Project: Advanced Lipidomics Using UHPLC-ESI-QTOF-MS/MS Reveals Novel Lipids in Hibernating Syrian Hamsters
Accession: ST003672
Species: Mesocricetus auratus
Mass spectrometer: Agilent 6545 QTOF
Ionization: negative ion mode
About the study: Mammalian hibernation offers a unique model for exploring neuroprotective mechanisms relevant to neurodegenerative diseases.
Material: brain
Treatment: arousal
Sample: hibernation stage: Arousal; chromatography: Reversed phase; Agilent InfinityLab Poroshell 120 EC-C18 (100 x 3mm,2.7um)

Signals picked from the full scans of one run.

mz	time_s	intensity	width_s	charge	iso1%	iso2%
931.644	717	1.3e3	5	-	-	-
299.258	717	1.2e3	38	-	-	-
682.579	717	5.5e3	6	1	29	-
695.630	717	4.5e3	3	1	40	-
553.498	717	2.3e3	3	-	-	-
1038.660	717	1.9e3	6	-	-	-
711.435	717	1.2e3	13	-	-	-
765.624	718	4.7e3	6	1	51	-
1050.703	718	4.6e3	3	1	67	-
1084.931	718	4.2e3	2	1	70	-
986.657	718	3.4e3	3	1	59	-
1128.672	718	2.9e3	3	1	56	-
990.682	718	2.9e3	3	1	59	-
1056.901	718	2.8e3	3	-	-	-
1072.685	718	2.7e3	3	1	67	-
1078.851	718	2.5e3	2	1	66	-
918.639	718	2.5e3	3	-	-	-
854.589	718	2.3e3	4	1	58	-
804.583	718	2.3e3	3	-	-	-
699.577	718	2.0e3	3	1	48	-
537.487	718	1.8e3	31	-	-	-
776.550	718	1.8e3	2	-	-	-
928.869	718	1.7e3	2	-	-	-
1170.661	718	1.7e3	3	-	-	-
1106.690	718	1.6e3	3	-	-	-
684.611	718	1.6e3	4	-	-	-
956.658	718	4.5e3	6	1	74	61
695.546	718	3.4e3	21	1	54	-
467.409	718	3.4e3	13	-	-	-
710.628	718	2.8e3	3	-	-	-
1092.866	718	2.5e3	3	1	68	-
893.672	718	2.4e3	2	-	-	-
667.514	718	2.3e3	16	1	51	-
1126.851	718	2.3e3	2	-	-	-
1106.880	718	2.1e3	3	-	-	-
932.701	718	1.9e3	3	-	-	-
1112.836	718	1.9e3	2	-	-	-
221.048	718	1.8e3	2	-	-	-
1140.865	718	1.7e3	2	-	-	-
728.630	718	1.3e3	2	-	-	-
918.686	718	1.3e3	2	-	-	-
958.716	718	1.2e3	2	-	-	-
653.499	718	1.2e3	3	-	-	-
727.570	718	1.1e3	6	-	-	-
742.574	719	5.4e3	4	1	38	-
1026.752	719	4.7e3	3	1	73	-
981.704	719	3.9e3	2	-	-	-
880.599	719	3.3e3	5	1	57	55
920.679	719	2.6e3	4	1	64	-
253.077	719	2.1e3	2	-	-	-
1062.703	719	1.7e3	2	-	-	-
613.361	719	1.7e3	31	-	-	-
998.656	719	1.6e3	2	-	-	-
1118.883	719	1.6e3	2	-	-	-
857.607	719	1.6e3	8	1	65	-
984.741	719	1.5e3	2	-	-	-
292.202	719	1.4e3	124	-	-	-
354.344	719	1.3e3	33	-	-	-
171.138	719	1.1e3	70	-	-	-
930.687	719	1.1e3	2	-	-	-
944.614	719	5.2e3	2	1	54	30
1052.767	719	3.4e3	2	1	67	-
952.674	719	3.0e3	2	-	-	-
930.641	719	2.6e3	6	-	-	-
1096.932	719	2.4e3	2	1	76	-
1487.352	719	2.0e3	2	-	-	-
509.350	719	2.0e3	91	-	-	-
912.694	719	1.9e3	3	-	-	-
1104.868	719	1.7e3	3	1	93	-
1489.352	719	1.7e3	2	-	-	-
1068.901	719	1.7e3	2	-	-	-
1138.851	719	1.6e3	2	-	-	-
1064.676	719	1.3e3	3	-	-	-
883.608	719	1.2e3	2	-	-	-
910.653	719	1.2e3	6	-	-	-
1012.647	719	1.1e3	4	-	-	-
621.472	720	4.9e3	25	1	50	-
422.298	720	4.1e3	165	-	-	-
832.617	720	3.3e3	3	1	53	-
1140.673	720	2.9e3	3	1	52	-
982.675	720	2.9e3	5	1	62	-
605.477	720	2.3e3	26	-	-	-
805.592	720	2.2e3	4	-	-	-
797.563	720	1.5e3	29	-	-	-
1039.665	720	1.4e3	4	1	72	-
673.540	720	1.3e3	3	-	-	-
962.608	720	1.3e3	2	-	-	-
888.609	720	3.1e3	4	1	66	41
852.691	720	2.3e3	3	1	56	-
495.441	720	2.2e3	34	-	-	-
855.656	720	2.0e3	3	-	-	-
1182.661	720	1.7e3	3	-	-	-
682.533	720	1.4e3	10	-	-	-
353.341	721	4.7e3	29	-	-	-
824.615	721	2.9e3	4	1	46	-
709.562	721	2.7e3	18	-	-	-
892.599	721	1.8e3	6	-	-	-
906.615	721	1.1e3	2	-	-	-
131.034	721	9.8e2	4	-	-	-
214.058	721	9.8e2	4	-	-	-
676.544	721	9.7e2	7	-	-	-
1002.752	721	4.2e3	3	1	84	-
657.577	721	3.9e3	3	1	49	-
970.662	721	3.1e3	3	1	78	-
942.634	721	2.5e3	2	-	-	-
713.432	721	1.6e3	27	-	-	-
423.297	721	1.4e3	82	-	-	-
656.572	721	1.4e3	3	-	-	-
483.307	721	1.3e3	9	-	-	-
1034.709	722	4.4e3	3	-	-	-
1028.768	722	4.2e3	2	1	67	-
481.425	722	3.8e3	29	-	-	-
681.529	722	2.9e3	8	-	-	-
683.593	722	2.7e3	4	1	52	-
667.549	722	2.4e3	6	-	-	-
1056.691	722	1.9e3	2	1	64	-
1008.691	722	1.5e3	3	-	-	-
757.629	722	1.5e3	2	-	-	-
794.604	722	1.3e3	2	-	-	-
730.611	722	1.3e3	4	-	-	-
606.480	722	1.0e3	8	-	-	-
471.280	722	9.9e2	4	-	-	-
337.234	722	4.0e3	327	1	24	-
687.512	722	2.7e3	2	1	49	-
185.154	722	1.5e3	129	-	-	-
496.444	722	9.9e2	7	-	-	-
122.968	722	9.6e2	3	-	-	-
868.001	722	8.8e2	2	-	-	-
858.659	723	5.1e3	3	-	-	-
822.680	723	4.5e3	2	1	53	-
885.681	723	3.9e3	3	-	-	-
1010.756	723	3.6e3	2	1	54	-
727.619	723	3.6e3	3	1	44	-
701.603	723	3.0e3	4	1	49	-
964.705	723	2.3e3	2	-	-	-
523.472	723	1.8e3	25	-	-	-
752.606	723	1.7e3	8	-	-	-
717.010	723	1.7e3	4	-	-	-
674.583	723	1.4e3	2	-	-	-
427.017	723	1.3e3	4	-	-	-
757.022	723	1.3e3	3	-	-	-
638.604	723	1.3e3	2	-	-	-
166.040	723	1.2e3	9	-	-	-
565.023	723	1.2e3	4	-	-	-
752.569	723	1.2e3	4	-	-	-
633.365	723	1.2e3	4	-	-	-
443.258	723	1.1e3	3	-	-	-
568.975	723	9.9e2	3	-	-	-
955.707	723	5.2e3	3	-	-	-
832.641	723	4.3e3	3	1	58	55
796.666	723	3.5e3	2	1	56	-
746.591	723	3.3e3	4	1	56	-
642.559	723	3.2e3	3	1	47	39
722.629	723	3.0e3	3	1	48	-
579.518	723	2.8e3	2	1	42	-
699.587	723	2.5e3	3	-	-	-
725.604	723	2.3e3	3	1	49	-
700.596	723	2.2e3	4	-	-	-
720.579	723	1.9e3	4	-	-	-
632.597	723	1.9e3	4	-	-	-
447.269	723	1.9e3	153	-	-	-
1560.372	723	1.8e3	2	1	145	-
938.689	723	1.8e3	2	-	-	-
693.564	723	1.1e3	2	-	-	-
512.019	723	1.0e3	3	-	-	-
501.241	723	1.0e3	3	-	-	-
265.007	723	1.0e3	4	-	-	-
593.019	724	5.4e3	5	-	-	-
365.266	724	4.9e3	118	1	26	-
455.277	724	3.6e3	6	1	38	39
662.608	724	3.3e3	3	1	59	-
636.592	724	2.7e3	3	1	47	-
1036.772	724	2.4e3	3	1	60	-
799.011	724	2.1e3	5	-	-	-
870.621	724	2.1e3	18	-	-	-
555.348	724	1.5e3	4	-	-	-
672.571	724	1.4e3	2	-	-	-
529.272	724	1.2e3	5	-	-	-
183.004	724	1.1e3	5	-	-	-
232.170	724	1.1e3	9	-	-	-
753.566	724	1.1e3	5	-	-	-
647.027	724	1.0e3	3	-	-	-
253.216	724	1.0e3	10	-	-	-
470.031	724	1.0e3	4	-	-	-
444.983	724	9.8e2	3	-	-	-
789.625	724	9.4e2	2	-	-	-
523.034	724	9.4e2	3	-	-	-
633.021	724	8.9e2	2	-	-	-
130.943	724	7.3e2	2	-	-	-
675.021	724	3.1e3	5	-	-	-
844.605	724	2.5e3	18	-	-	-
331.263	724	1.9e3	2	-	-	-
593.550	724	1.7e3	13	-	-	-
841.002	724	1.5e3	4	-	-	-
891.712	724	1.5e3	2	-	-	-
407.186	724	1.5e3	6	-	-	-
483.021	724	1.4e3	4	-	-	-
526.990	724	1.2e3	3	-	-	-
277.027	724	1.1e3	3	-	-	-
485.001	724	8.5e2	3	-	-	-
840.692	725	4.3e3	4	1	51	-
709.607	725	3.4e3	4	-	-	-
682.590	725	1.4e3	3	-	-	-
1120.713	725	9.9e2	3	-	-	-
1038.705	725	5.6e3	3	1	55	-
896.679	725	5.0e3	3	1	54	-
1060.686	725	3.7e3	2	1	57	-
978.684	725	2.7e3	2	-	-	-
751.607	725	1.9e3	30	-	-	-
1142.690	725	1.6e3	3	-	-	-
293.176	726	4.8e3	411	-	-	-
1002.599	726	3.5e3	5	1	60	-
974.659	726	3.0e3	2	1	54	-
1084.602	726	2.1e3	4	1	58	-
812.615	726	2.0e3	3	1	58	-
721.608	726	1.6e3	3	-	-	-
710.565	726	1.5e3	18	-	-	-
894.610	726	1.4e3	3	-	-	-
903.689	726	1.1e3	3	-	-	-
868.605	726	1.0e3	10	-	-	-
223.081	726	9.7e2	45	-	-	-
1166.604	726	9.3e2	4	-	-	-
306.217	726	8.9e2	9	-	-	-
650.301	726	8.7e2	4	-	-	-
557.492	726	2.3e3	3	-	-	-
994.716	726	2.2e3	3	1	70	-
966.686	726	2.1e3	2	1	69	-
509.456	726	2.0e3	33	-	-	-
971.674	726	1.8e3	4	1	74	-
551.503	726	1.7e3	38	-	-	-
482.428	726	1.3e3	36	-	-	-
1026.660	726	1.3e3	3	-	-	-
911.653	726	1.2e3	3	-	-	-
1166.884	726	1.2e3	2	-	-	-
371.065	726	1.1e3	3	-	-	-
841.569	726	1.1e3	3	-	-	-
786.603	726	1.1e3	2	-	-	-
1154.689	727	4.0e3	4	1	70	-
1584.273	727	3.1e3	2	1	91	-
1104.869	727	2.9e3	3	1	69	44
906.603	727	2.8e3	3	1	67	106
1118.884	727	2.4e3	3	1	79	-
944.657	727	2.3e3	3	1	69	-
926.706	727	2.3e3	2	1	54	-
1138.852	727	2.0e3	2	-	-	-
1152.867	727	1.9e3	2	1	67	-
1082.916	727	1.8e3	2	1	84	-
1610.289	727	1.7e3	2	1	111	-
984.670	727	1.7e3	3	1	73	-
1132.707	727	1.6e3	3	-	-	-
1132.899	727	1.6e3	2	1	73	-
1114.674	727	1.2e3	2	-	-	-
1174.695	727	1.2e3	2	-	-	-
704.579	727	9.7e2	4	-	-	-
810.584	727	9.4e2	6	-	-	-
212.062	727	8.9e2	5	-	-	-
595.540	727	3.7e3	23	1	44	-
1054.783	727	2.9e3	2	1	68	45
1196.676	727	2.8e3	4	1	63	-
1028.617	727	2.7e3	5	1	52	-
1278.679	727	1.8e3	4	1	61	-
1110.619	727	1.5e3	4	3	159	-
288.029	727	1.4e3	47	-	-	-
962.756	727	1.1e3	2	-	-	-
1111.622	727	8.7e2	3	3	220	-
313.165	728	1.1e3	4	-	-	-
972.629	728	1.6e3	3	1	46	-
278.186	728	1.5e3	37	-	-	-
179.055	728	1.5e3	2	-	-	-
867.597	728	1.4e3	17	-	-	-
648.285	728	1.3e3	4	-	-	-
294.179	728	1.2e3	47	-	-	-
739.592	728	8.8e2	6	-	-	-
701.572	728	8.3e2	4	-	-	-
1054.631	728	7.3e2	2	-	-	-
639.512	729	3.9e3	3	1	51	36
631.506	729	3.6e3	3	1	44	45
861.677	729	1.9e3	3	-	-	-
389.290	729	1.6e3	12	-	-	-
884.717	729	1.5e3	3	-	-	-
779.636	729	1.4e3	4	-	-	-
798.680	729	1.3e3	3	-	-	-
858.702	729	5.6e3	3	1	59	19
287.993	729	3.0e3	367	-	-	-
834.657	729	2.0e3	3	1	48	41
771.646	729	1.5e3	3	-	-	-
744.625	729	1.3e3	5	-	-	-
593.408	729	8.5e2	2	-	-	-
242.175	729	7.5e2	10	-	-	-
896.717	730	4.0e3	2	1	49	-
768.670	730	1.9e3	4	1	56	-
1004.767	730	1.7e3	2	-	-	-
521.273	730	1.6e3	44	-	-	-
694.481	730	1.1e3	42	-	-	-
836.695	730	9.2e2	2	-	-	-
443.258	730	9.1e2	2	-	-	-
633.458	730	8.8e2	39	-	-	-
893.610	730	7.3e2	4	-	-	-
1030.783	730	4.3e3	3	1	59	-
924.674	730	1.9e3	3	1	53	-
871.624	730	9.9e2	14	-	-	-
309.279	730	7.5e2	2	-	-	-
638.608	731	3.7e3	4	1	44	-
1034.708	731	2.6e3	3	1	68	-
1056.690	731	1.2e3	2	-	-	-
122.968	731	9.3e2	3	-	-	-
974.688	731	8.6e2	2	-	-	-
102.975	731	7.1e2	2	-	-	-
674.584	731	7.1e2	2	-	-	-
930.884	731	4.4e3	3	1	62	22
902.854	731	4.1e3	3	1	67	32
726.539	731	3.7e3	3	1	50	97
738.658	731	2.2e3	4	1	53	-
736.644	731	1.8e3	4	-	-	-
972.805	731	1.4e3	3	1	79	-
958.788	731	1.2e3	3	-	-	-
892.609	731	1.1e3	8	-	-	-
696.622	731	1.1e3	6	-	-	-
699.632	731	9.7e2	3	-	-	-
242.965	731	7.8e2	4	-	-	-
712.638	732	4.9e3	4	1	50	-
1006.782	732	4.3e3	3	1	60	22
620.597	732	2.6e3	3	1	45	-
650.608	732	1.7e3	3	-	-	-
1038.786	732	1.7e3	3	1	63	-
130.943	732	1.5e3	5	-	-	-
715.618	732	1.4e3	2	-	-	-
665.527	732	9.3e2	4	-	-	-
664.623	732	9.3e2	4	-	-	-
986.820	732	9.0e2	3	-	-	-
714.611	732	8.6e2	4	-	-	-
722.634	732	8.4e2	4	-	-	-
734.592	732	4.1e3	4	1	52	-
793.655	732	3.5e3	5	1	60	-
158.974	732	2.7e3	354	-	-	-
914.728	732	1.5e3	4	1	56	-
924.803	732	1.3e3	3	-	-	-
720.648	732	1.1e3	2	-	-	-
701.600	732	9.1e2	3	-	-	-
854.707	733	3.9e3	4	1	58	18
745.630	733	2.6e3	3	1	66	-
946.672	733	1.4e3	2	-	-	-
1134.722	733	1.3e3	2	-	-	-
720.602	733	1.2e3	5	-	-	-
742.653	733	1.2e3	6	-	-	-
1074.701	733	5.3e3	3	1	62	-
992.697	733	4.1e3	3	1	63	21
732.650	733	3.4e3	4	1	48	-
1156.704	733	2.5e3	3	1	67	-
988.675	733	2.1e3	2	1	64	-
1198.691	733	1.8e3	2	1	68	-
908.626	733	1.8e3	2	-	-	-
1280.695	733	1.7e3	3	1	59	-
910.621	733	1.7e3	3	-	-	-
1040.803	733	1.5e3	4	1	72	-
909.648	733	1.1e3	22	-	-	-
917.704	733	1.0e3	2	1	75	-
796.566	733	8.0e2	34	-	-	-
770.606	734	4.4e3	4	1	45	-
555.513	734	4.3e3	3	1	36	-
800.617	734	2.7e3	4	1	53	-
826.632	734	2.4e3	4	1	65	-
960.640	734	2.0e3	3	1	64	-
410.407	734	1.9e3	37	-	-	-
652.598	734	1.9e3	5	-	-	-
833.627	734	1.9e3	4	-	-	-
860.649	734	1.8e3	3	1	64	-
1469.946	734	1.3e3	3	1	137	-
653.593	734	9.8e2	2	-	-	-
131.034	734	7.9e2	8	-	-	-
876.670	734	5.7e3	2	1	59	51
796.622	734	5.4e3	4	1	56	15
834.631	734	4.7e3	3	1	44	-
900.714	734	4.4e3	3	1	63	-
903.688	734	4.0e3	3	1	59	-
982.716	734	2.0e3	2	1	67	-
809.608	734	1.7e3	3	-	-	-
882.620	734	1.2e3	2	-	-	-
101.001	734	9.1e2	9	-	-	-
922.694	734	8.5e2	2	-	-	-
577.395	734	7.2e2	6	-	-	-
878.624	735	1.5e3	3	-	-	-
852.610	735	1.1e3	3	-	-	-
306.217	735	1.1e3	150	-	-	-
883.687	735	9.4e2	2	-	-	-
885.628	735	7.9e2	2	-	-	-
1519.958	735	6.9e2	5	-	-	-
988.773	735	2.2e3	3	1	63	-
565.518	735	1.8e3	39	1	44	-
579.534	735	1.6e3	27	-	-	-
1026.774	735	1.2e3	3	1	73	-
1545.973	735	9.7e2	4	-	-	-
720.593	735	7.4e2	4	-	-	-
1014.787	736	3.5e3	6	1	54	-
898.733	736	1.1e3	2	-	-	-
580.537	736	9.6e2	17	-	-	-
729.609	736	7.0e2	3	-	-	-
829.583	736	4.1e3	51	-	-	-
1052.788	736	8.2e2	3	-	-	-
910.650	736	7.2e2	6	-	-	-
